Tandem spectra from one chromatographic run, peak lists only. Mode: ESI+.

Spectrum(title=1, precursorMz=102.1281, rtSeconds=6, ions=[(102.1245, 62), (60.0818, 17), (60.0454, 100)])

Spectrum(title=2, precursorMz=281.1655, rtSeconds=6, ions=[(281.1646, 31), (207.0919, 20), (206.0892, 8), (205.0870, 4), (151.0283, 100), (150.0263, 84), (149.0229, 58), (123.0350, 3), (122.0308, 3), (121.0284, 4), (98.9743, 2)])

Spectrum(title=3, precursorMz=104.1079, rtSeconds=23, ions=[(104.1045, 100), (60.0820, 82), (59.0744, 7), (58.0667, 63)])

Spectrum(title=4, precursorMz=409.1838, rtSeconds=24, ions=[(409.1828, 94), (310.8479, 100), (308.8501, 13), (268.8269, 2), (250.9127, 2), (236.9141, 5), (234.9157, 7), (212.8705, 24), (210.8713, 8), (138.9379, 4), (136.9401, 17), (114.8931, 52), (112.8958, 27)])

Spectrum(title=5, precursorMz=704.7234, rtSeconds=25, ions=[(644.8817, 8), (644.7938, 8), (606.7768, 100), (604.7764, 11), (524.7489, 14), (508.7988, 46), (506.8025, 30), (504.8176, 8), (432.8791, 8), (410.8274, 8), (334.8965, 14), (332.8923, 17), (312.8510, 23), (310.8483, 34), (308.8489, 13), (294.8708, 15), (292.8761, 18), (236.9173, 10), (234.9164, 22), (212.8717, 8), (136.9392, 12), (114.8925, 10)])

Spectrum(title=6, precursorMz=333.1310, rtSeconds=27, ions=[(333.1329, 49), (234.9169, 68), (136.9400, 100)])

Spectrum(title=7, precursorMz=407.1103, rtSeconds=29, ions=[(390.2782, 29), (390.2207, 16), (390.1924, 51), (372.2174, 8), (347.0923, 22), (346.9150, 18), (325.0962, 18), (324.9350, 11), (309.1518, 37), (309.1045, 5), (309.0897, 6), (308.8493, 100), (300.2816, 11), (234.9168, 13), (210.8728, 24), (166.9500, 12), (136.9794, 12), (136.9396, 29), (130.0598, 7), (112.8962, 46), (106.0716, 6), (105.0732, 14)])

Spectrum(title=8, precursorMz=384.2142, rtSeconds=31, ions=[(384.2150, 100), (376.2608, 2), (367.3641, 2), (367.2697, 4), (340.0099, 1), (324.1363, 2), (324.1109, 1), (302.1455, 4), (301.1452, 1), (301.1275, 1), (288.9341, 3), (286.1100, 1), (175.1461, 1), (167.1056, 1), (136.9380, 1), (133.0873, 1), (117.0939, 1), (59.0630, 21)])

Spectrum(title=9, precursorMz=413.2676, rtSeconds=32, ions=[(413.2665, 100), (396.2313, 15), (378.2184, 1), (378.1994, 2), (353.0346, 1), (338.1631, 4), (315.0893, 7), (294.1396, 1), (283.1027, 1), (264.9908, 2), (136.9398, 1), (88.1130, 29)])

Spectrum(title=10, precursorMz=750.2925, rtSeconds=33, ions=[(750.2936, 19), (425.1349, 27), (364.1184, 100)])

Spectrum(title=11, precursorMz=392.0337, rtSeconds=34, ions=[(392.0348, 11), (376.2582, 100), (375.2473, 89), (374.2386, 36), (318.2984, 13), (310.2221, 5), (309.0759, 6), (293.1754, 5), (292.1890, 11), (292.1624, 6), (150.0273, 9), (149.0215, 15), (123.1119, 3)])

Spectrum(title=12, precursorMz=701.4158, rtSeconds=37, ions=[(701.4134, 89), (376.2599, 100), (326.1627, 10)])

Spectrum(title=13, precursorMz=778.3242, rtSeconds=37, ions=[(778.3214, 51), (775.8288, 2), (605.5482, 7), (454.1800, 4), (453.1668, 100), (414.2196, 6), (403.2949, 3), (400.2560, 2), (398.2449, 9), (364.1198, 95)])

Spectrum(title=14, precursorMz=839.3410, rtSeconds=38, ions=[(839.3420, 23), (464.3696, 29), (463.3657, 24), (453.1691, 100), (425.1376, 29)])

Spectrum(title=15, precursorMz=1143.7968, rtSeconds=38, ions=[(1143.7880, 34), (768.5397, 100), (751.5129, 27), (393.2871, 83), (376.2607, 47)])

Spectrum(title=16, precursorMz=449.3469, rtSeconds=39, ions=[(449.3504, 100), (376.2602, 13), (375.0674, 1), (318.3051, 1), (302.1955, 1), (134.0668, 1), (74.0980, 14)])

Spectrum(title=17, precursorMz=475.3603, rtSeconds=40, ions=[(475.3634, 100), (458.2391, 2), (458.2191, 1), (416.2150, 4), (415.2101, 7), (377.2595, 2), (376.2611, 54), (317.1215, 1), (302.1860, 2), (119.0857, 2), (100.1124, 5), (83.0870, 1), (60.0644, 2), (59.0630, 10)])

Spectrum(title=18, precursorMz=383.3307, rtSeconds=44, ions=[(383.3285, 100), (366.2679, 1), (366.1618, 1), (348.2799, 1), (323.1691, 2), (323.0901, 1), (322.9869, 1), (310.2315, 1), (301.1428, 11), (293.1914, 1), (270.2119, 2), (247.2459, 2), (185.1655, 2), (183.1087, 1), (149.0594, 1), (140.1445, 3), (88.1116, 1), (81.0752, 1), (59.0635, 1), (58.0681, 1)])

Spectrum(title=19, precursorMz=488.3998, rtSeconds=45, ions=[(488.4052, 100), (486.4347, 6), (486.4081, 5), (471.2854, 2), (471.2333, 6), (471.2087, 3), (461.4155, 12), (460.4376, 5), (460.4085, 17), (377.2692, 10), (376.2545, 18), (349.2921, 3), (348.2974, 3), (300.7814, 31), (300.2795, 24), (264.2321, 3), (263.7330, 3), (141.1469, 4), (140.1459, 7), (119.0877, 2), (74.0976, 10), (58.0692, 3)])

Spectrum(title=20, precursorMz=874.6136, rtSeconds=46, ions=[(874.6238, 51), (689.6393, 11), (460.4130, 100)])

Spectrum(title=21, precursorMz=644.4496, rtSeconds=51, ions=[(644.4531, 73), (627.4736, 2), (587.2766, 4), (459.2839, 4), (366.1389, 3), (365.1325, 10), (300.2851, 3), (230.2471, 100)])

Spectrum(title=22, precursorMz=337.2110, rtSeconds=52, ions=[(319.2577, 5), (279.0961, 9), (277.1096, 3), (254.1614, 2), (236.1272, 2), (214.9596, 4), (187.1106, 3), (187.0778, 2), (181.1581, 2), (140.1407, 3), (128.0657, 3), (107.0440, 3), (59.0836, 2), (59.0620, 100)])

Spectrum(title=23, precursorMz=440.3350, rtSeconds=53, ions=[(440.3359, 100), (423.3362, 1), (423.3049, 1), (423.2473, 2), (348.2957, 1), (322.2953, 1), (312.1378, 1), (301.2817, 10), (300.7785, 17), (300.2831, 6), (225.0980, 1), (198.9862, 2), (180.9784, 2), (141.1417, 1), (140.1447, 2), (135.1127, 1), (120.0901, 1), (113.1288, 1), (88.1148, 1), (85.0291, 4), (58.0668, 1)])

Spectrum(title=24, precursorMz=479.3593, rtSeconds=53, ions=[(479.3641, 100), (462.2182, 2), (461.2325, 2), (447.2030, 5), (444.3437, 7), (419.2000, 3), (419.1798, 3), (397.1282, 3), (392.2575, 3), (381.1086, 3), (317.0966, 5), (313.1866, 6), (121.0642, 1), (103.1382, 1), (102.1244, 1), (88.1121, 19), (57.0723, 1)])

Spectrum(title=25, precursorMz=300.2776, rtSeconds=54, ions=[(300.2780, 100), (291.7641, 1), (283.2285, 2), (283.1897, 1), (283.1690, 1), (282.2769, 1), (275.1971, 3), (265.2195, 3), (264.2393, 1), (263.7338, 6), (261.1879, 2), (259.1700, 1), (235.1644, 8), (227.1832, 1), (209.1501, 7), (171.1261, 1), (165.0900, 1), (153.0902, 1), (140.1431, 18), (123.1185, 1), (81.0737, 1), (58.0680, 18)])

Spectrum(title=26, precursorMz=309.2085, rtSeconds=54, ions=[(309.2127, 100), (292.2143, 14), (292.1959, 54), (291.2330, 80), (291.1909, 32), (277.1806, 24), (273.1819, 22), (273.0280, 13), (253.1441, 19), (225.1527, 16), (222.1890, 16), (221.1179, 47), (213.0695, 31), (193.1251, 15), (175.1153, 23), (161.1248, 14), (149.0946, 13), (149.0588, 16), (135.0795, 28), (128.0650, 12), (115.0441, 47), (107.0533, 17)])

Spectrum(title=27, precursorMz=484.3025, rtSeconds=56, ions=[(484.3073, 100), (467.3529, 2), (467.3438, 6), (466.2551, 5), (450.3304, 1), (449.3186, 1), (431.3488, 2), (425.2061, 10), (424.1120, 11), (404.2718, 3), (400.9767, 2), (230.2515, 3), (102.1220, 5), (88.1120, 21), (59.0644, 1)])

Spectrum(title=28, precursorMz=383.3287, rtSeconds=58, ions=[(383.3301, 100), (365.3147, 3), (326.2930, 1), (323.1711, 1), (323.1463, 1), (323.0011, 2), (301.1399, 16), (278.9993, 1), (275.2280, 1), (247.2404, 1), (218.9487, 1), (197.0784, 1), (159.1156, 1), (157.1045, 1), (149.1365, 1), (147.1102, 1), (81.0728, 1), (59.0651, 2)])

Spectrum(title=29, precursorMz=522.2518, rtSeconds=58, ions=[(522.2590, 28), (505.3268, 7), (505.2247, 100), (449.1481, 2), (385.1681, 13), (385.1508, 6), (337.2798, 3), (305.2076, 6), (304.2049, 4), (265.1067, 9), (244.2634, 10), (215.1093, 2), (201.1224, 4), (129.0618, 3), (119.0477, 6), (105.0674, 16)])

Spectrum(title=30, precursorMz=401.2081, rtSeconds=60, ions=[(401.2073, 100), (383.3060, 8), (383.2768, 5), (365.3103, 5), (348.2911, 3), (342.1115, 4), (341.1658, 3), (341.1045, 14), (341.0857, 3), (334.2412, 5), (319.1171, 9), (296.9585, 2), (135.1250, 2), (135.1111, 1), (89.1165, 21), (88.1122, 38), (59.0624, 34)])

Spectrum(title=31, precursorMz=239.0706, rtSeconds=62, ions=[(221.2053, 14), (221.1627, 14), (204.1323, 4), (197.1560, 9), (197.0903, 15), (163.0771, 100), (154.0875, 29), (133.0888, 14), (127.0465, 38), (121.1034, 41), (119.0843, 13), (110.0239, 10), (105.0352, 42), (98.9783, 15), (98.9741, 9), (84.0822, 6), (80.9536, 11), (77.0427, 5), (59.0681, 12), (59.0513, 7), (57.0729, 5), (55.0587, 5)])

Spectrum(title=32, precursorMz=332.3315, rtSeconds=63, ions=[(332.3289, 100), (315.1526, 7), (315.1302, 3), (314.2851, 1), (314.2075, 2), (297.2477, 4), (279.2481, 1), (273.2267, 2), (270.2415, 2), (223.0709, 1), (212.2370, 10), (207.0913, 3), (207.0377, 1), (151.0242, 3), (150.0273, 3), (149.0590, 5), (149.0266, 2), (121.0250, 2), (119.0854, 19), (117.0684, 1), (92.0584, 2), (91.0554, 6)])

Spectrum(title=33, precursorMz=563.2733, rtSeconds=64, ions=[(563.2740, 100), (546.3502, 1), (503.1217, 1), (483.4144, 2), (400.2857, 2), (285.1770, 2), (268.1825, 1), (59.0617, 8)])

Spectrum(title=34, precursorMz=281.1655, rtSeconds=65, ions=[(281.1663, 44), (263.2387, 7), (263.2058, 3), (245.2223, 3), (207.0908, 12), (206.0857, 8), (205.0828, 4), (151.0282, 100), (150.0266, 87), (149.0237, 61), (123.0324, 4), (122.0355, 4), (121.0290, 5), (94.0469, 2), (57.0724, 3)])

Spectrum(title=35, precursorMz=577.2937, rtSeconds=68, ions=[(577.2934, 100), (560.4174, 4), (560.3925, 12), (560.3692, 4), (448.2908, 2), (448.2586, 6), (447.2649, 4), (388.2849, 1), (321.2454, 6), (301.1385, 2), (299.2086, 1), (281.2493, 2), (278.2441, 2), (278.2159, 2), (177.1135, 1), (165.0944, 1), (133.0843, 2), (121.0626, 1), (89.0595, 1), (59.0625, 3)])

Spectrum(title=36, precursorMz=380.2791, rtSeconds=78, ions=[(380.2794, 17), (363.3197, 4), (363.2161, 5), (363.1623, 5), (362.2242, 2), (353.2893, 3), (345.1966, 2), (339.2155, 3), (338.9667, 3), (256.9634, 3), (251.0936, 6), (251.0564, 2), (251.0456, 4), (233.0746, 3), (212.1402, 2), (195.1259, 2), (172.1135, 4), (149.0189, 5), (102.1272, 100), (60.0825, 2)])

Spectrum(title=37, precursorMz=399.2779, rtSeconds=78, ions=[(381.3135, 5), (381.2647, 4), (381.2434, 9), (363.2309, 3), (341.3147, 2), (338.9687, 22), (317.1091, 16), (312.3102, 4), (311.1672, 4), (299.1626, 100), (256.9738, 4), (256.9610, 6), (243.0921, 3), (199.0732, 64), (143.0124, 6), (124.9967, 2), (101.0959, 10), (98.9843, 3), (85.0272, 5), (59.0630, 8), (57.0762, 3), (57.0715, 6)])

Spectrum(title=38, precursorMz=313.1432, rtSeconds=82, ions=[(313.1456, 100), (296.2613, 2), (295.2709, 1), (295.2280, 1), (285.2909, 2), (257.1210, 2), (239.0720, 3), (205.0856, 19), (191.1089, 2), (191.0679, 2), (149.0592, 40), (149.0230, 68), (121.0273, 15), (95.0872, 1), (91.0552, 43), (65.0425, 2), (59.0608, 1)])

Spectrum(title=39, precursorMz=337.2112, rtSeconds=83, ions=[(337.2138, 79), (319.2534, 3), (279.1419, 2), (279.0883, 7), (254.1515, 5), (215.1429, 3), (159.0740, 2), (149.0722, 2), (135.0843, 3), (107.0536, 2), (59.0630, 100)])

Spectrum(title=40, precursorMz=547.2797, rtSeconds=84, ions=[(547.2835, 100), (530.4239, 1), (530.3806, 21), (529.3710, 5), (404.2360, 6), (403.2292, 6), (316.1792, 1), (292.2358, 3), (291.2288, 2), (269.2110, 1), (248.2011, 1), (210.1317, 1), (185.0819, 2), (184.0703, 10), (177.1117, 1), (165.0893, 2), (163.1073, 1), (133.0947, 1), (133.0826, 2), (133.0610, 1), (89.0598, 1), (59.0624, 10)])

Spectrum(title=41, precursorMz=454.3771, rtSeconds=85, ions=[(454.3732, 50), (437.3480, 35), (436.2930, 4), (419.3062, 2), (419.2542, 4), (413.2645, 2), (401.3542, 2), (339.2930, 2), (313.2761, 100), (283.1895, 2), (282.2790, 3), (257.2481, 3), (239.2318, 2), (133.0872, 6), (89.0609, 2), (88.1104, 2)])

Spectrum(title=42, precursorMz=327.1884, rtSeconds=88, ions=[(310.2337, 18), (310.1430, 12), (309.2525, 15), (309.1841, 12), (285.1721, 12), (267.1623, 100), (251.0434, 22), (250.9944, 21), (233.0337, 19), (215.0245, 33), (205.1243, 41), (174.9907, 29), (168.0571, 13), (163.1155, 9), (153.0644, 13), (152.0630, 26), (141.0937, 8), (135.0776, 22), (107.0511, 8), (98.9839, 38), (59.0627, 10), (58.0676, 9)])

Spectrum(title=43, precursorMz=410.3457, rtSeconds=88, ions=[(410.3510, 72), (393.3237, 100), (393.2370, 13), (357.2820, 4), (352.3257, 15), (350.1725, 12), (350.1541, 2), (326.1623, 6), (287.2584, 3), (268.1677, 9), (267.1651, 10), (243.2265, 2), (239.1438, 8), (177.1071, 8), (155.0104, 5), (133.0869, 9), (132.1387, 5), (89.0577, 8), (59.0666, 3), (57.0775, 3)])

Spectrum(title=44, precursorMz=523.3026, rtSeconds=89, ions=[(523.3044, 100), (521.6623, 2), (506.3460, 4), (505.3661, 3), (505.3383, 4), (463.2720, 6), (304.2159, 2), (185.0759, 22), (184.0721, 76), (125.0044, 4), (124.9964, 2)])

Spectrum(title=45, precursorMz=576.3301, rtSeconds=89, ions=[(576.3288, 100), (518.3222, 38), (516.2472, 7), (496.4221, 36), (479.3987, 25), (479.1933, 2), (459.2842, 5), (459.2550, 8), (459.2369, 3), (455.2208, 2), (455.1910, 3), (455.1726, 2), (298.3153, 3), (298.2704, 3), (280.1604, 4), (279.1602, 6), (205.0905, 2), (149.0197, 2), (146.9766, 3), (133.0882, 2), (104.1151, 2), (88.1116, 19)])

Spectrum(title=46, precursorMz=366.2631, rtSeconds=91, ions=[(366.2631, 37), (349.2935, 12), (279.0938, 5), (88.1132, 100)])

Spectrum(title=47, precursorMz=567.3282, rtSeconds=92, ions=[(567.3252, 100), (507.1665, 3), (507.1484, 8), (506.1969, 4), (119.0838, 1), (88.1090, 2)])

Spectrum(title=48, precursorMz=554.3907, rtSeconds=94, ions=[(554.3946, 14), (496.3398, 100), (478.3274, 6), (184.0726, 10), (104.1082, 2)])

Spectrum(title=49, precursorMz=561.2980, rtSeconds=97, ions=[(559.5157, 6), (544.3964, 14), (502.2440, 100), (501.2472, 32), (501.1324, 18), (440.1951, 16), (404.2393, 6), (367.1880, 8), (301.1367, 13), (283.2215, 17), (283.1153, 8), (162.9539, 15), (59.0625, 41)])

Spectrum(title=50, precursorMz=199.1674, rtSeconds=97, ions=[(199.1651, 8), (180.9776, 13), (158.0105, 76), (157.9751, 32), (157.0943, 21), (140.0033, 22), (139.0884, 3), (116.9510, 12), (115.0871, 3), (114.0311, 8), (113.9897, 5), (98.9754, 100), (97.9911, 6), (74.0969, 8), (71.9530, 7), (69.0713, 8), (57.9374, 9), (55.0598, 8), (54.9926, 7)])

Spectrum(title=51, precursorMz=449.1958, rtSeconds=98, ions=[(449.1974, 100), (432.2918, 1), (390.2709, 15), (390.2431, 1), (389.2643, 5), (389.2289, 1), (389.2044, 1), (389.1835, 7), (135.0876, 1), (88.1157, 1), (59.0681, 1), (59.0608, 2)])

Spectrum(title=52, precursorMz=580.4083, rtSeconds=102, ions=[(580.4117, 15), (522.3527, 100), (520.2547, 2), (504.3462, 4), (302.1439, 12), (301.1421, 11), (184.0731, 14)])

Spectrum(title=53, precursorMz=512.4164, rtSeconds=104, ions=[(512.4164, 100), (495.3858, 33), (494.3468, 13), (327.2017, 21), (221.1348, 3), (186.0756, 31), (185.0747, 42), (184.0721, 97), (177.1125, 2), (133.0847, 8), (124.9994, 4), (89.0601, 5), (86.0970, 2)])

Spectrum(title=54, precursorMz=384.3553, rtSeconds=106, ions=[(367.3156, 13), (367.2869, 7), (349.3181, 6), (349.3006, 6), (343.1945, 100), (331.3083, 7), (302.1724, 2), (302.1467, 9), (301.1481, 4), (289.2862, 3), (227.1311, 6), (191.1671, 3), (123.1192, 3), (88.1154, 2), (59.0622, 9)])

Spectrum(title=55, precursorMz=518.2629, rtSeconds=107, ions=[(518.2618, 100), (500.3463, 3), (483.2527, 4), (477.1627, 4), (475.2075, 5), (459.2477, 99), (459.2043, 3), (458.4055, 4), (458.3875, 2), (457.1989, 40), (415.2250, 4), (321.1872, 5), (321.1667, 6), (313.2736, 9), (240.2807, 3), (240.2656, 3), (179.9772, 3), (147.0492, 2), (146.9842, 3), (145.0707, 2), (119.0844, 3), (104.1063, 12)])

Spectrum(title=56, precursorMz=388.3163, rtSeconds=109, ions=[(371.3111, 100), (371.2241, 51), (353.3249, 6), (347.1943, 33), (339.2397, 16), (329.2101, 11), (328.2347, 11), (328.2098, 24), (328.0887, 21), (259.1835, 9), (205.2009, 6), (177.1169, 6), (173.0943, 4), (171.1102, 6), (148.9601, 16), (133.0902, 3), (129.0551, 29), (123.1196, 5), (119.0837, 3), (111.0420, 6), (88.1132, 4), (59.0619, 42)])

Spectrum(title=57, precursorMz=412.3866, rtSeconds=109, ions=[(412.3864, 100), (395.3383, 3), (395.2920, 2), (377.2935, 8), (377.2482, 2), (336.1713, 6), (324.3241, 3), (268.2703, 1), (233.1898, 4), (149.0576, 15), (102.1308, 7), (100.1087, 3), (81.0719, 1), (59.0630, 45)])

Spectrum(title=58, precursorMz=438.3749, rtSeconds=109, ions=[(438.3783, 100), (421.3529, 89), (420.3015, 4), (420.0151, 3), (403.3146, 15), (378.2296, 26), (378.2138, 4), (378.1370, 17), (377.1191, 5), (320.2168, 4), (319.1921, 36), (315.3031, 2), (315.2881, 2), (284.3077, 2), (284.2908, 9), (271.2759, 2), (266.2806, 16), (239.1458, 16), (149.0207, 3), (133.0876, 8), (89.0583, 3)])

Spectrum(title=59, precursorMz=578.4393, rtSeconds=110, ions=[(578.4412, 60), (518.2532, 58), (517.1677, 5), (475.2306, 3), (458.2074, 2), (457.2037, 74), (321.2153, 5), (301.1375, 7), (300.2910, 62), (300.2466, 4), (282.2791, 100), (279.0936, 3), (264.2728, 5), (252.2697, 5)])

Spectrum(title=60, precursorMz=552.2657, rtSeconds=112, ions=[(534.3208, 6), (509.2648, 100), (506.2655, 24), (494.2436, 5), (493.2691, 5), (492.2459, 12), (492.2014, 6), (491.2656, 15), (491.2356, 9), (484.2779, 18), (476.2391, 20), (463.2386, 6), (463.2202, 7), (441.2373, 38), (389.3024, 17), (367.3160, 14), (367.2803, 5), (185.9926, 5), (184.0770, 8), (167.9801, 8), (120.9698, 4), (59.0666, 6)])

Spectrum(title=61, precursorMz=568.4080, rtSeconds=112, ions=[(568.4103, 15), (510.3561, 100), (492.3459, 6), (184.0733, 14)])

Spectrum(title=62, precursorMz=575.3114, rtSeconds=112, ions=[(575.3129, 100), (573.4836, 1), (516.2731, 1), (515.2794, 1), (493.3450, 1), (297.2439, 2), (297.2060, 1), (280.1624, 17), (279.1602, 17), (278.2764, 1), (206.0929, 2), (206.0819, 1), (205.0841, 5), (150.0284, 3), (149.0226, 10), (147.1163, 1), (59.0626, 7)])

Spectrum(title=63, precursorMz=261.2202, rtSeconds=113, ions=[(261.2206, 42), (205.1537, 5), (191.1434, 29), (178.0595, 3), (177.1255, 13), (163.1117, 53), (159.0394, 3), (158.9959, 4), (149.0974, 4), (140.0033, 3), (135.0798, 100), (121.0658, 3), (107.0503, 57), (99.9817, 4), (98.9971, 2), (98.9737, 7), (91.0532, 2), (77.0388, 3)])

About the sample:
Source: Mus musculus
Study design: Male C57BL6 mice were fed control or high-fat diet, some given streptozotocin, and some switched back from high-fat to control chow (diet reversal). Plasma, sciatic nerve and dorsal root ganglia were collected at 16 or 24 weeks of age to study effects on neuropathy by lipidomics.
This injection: time: 24 weeks of age; material: dorsal root ganglia; treatment: high-fat diet; strain: C57BL/6
Data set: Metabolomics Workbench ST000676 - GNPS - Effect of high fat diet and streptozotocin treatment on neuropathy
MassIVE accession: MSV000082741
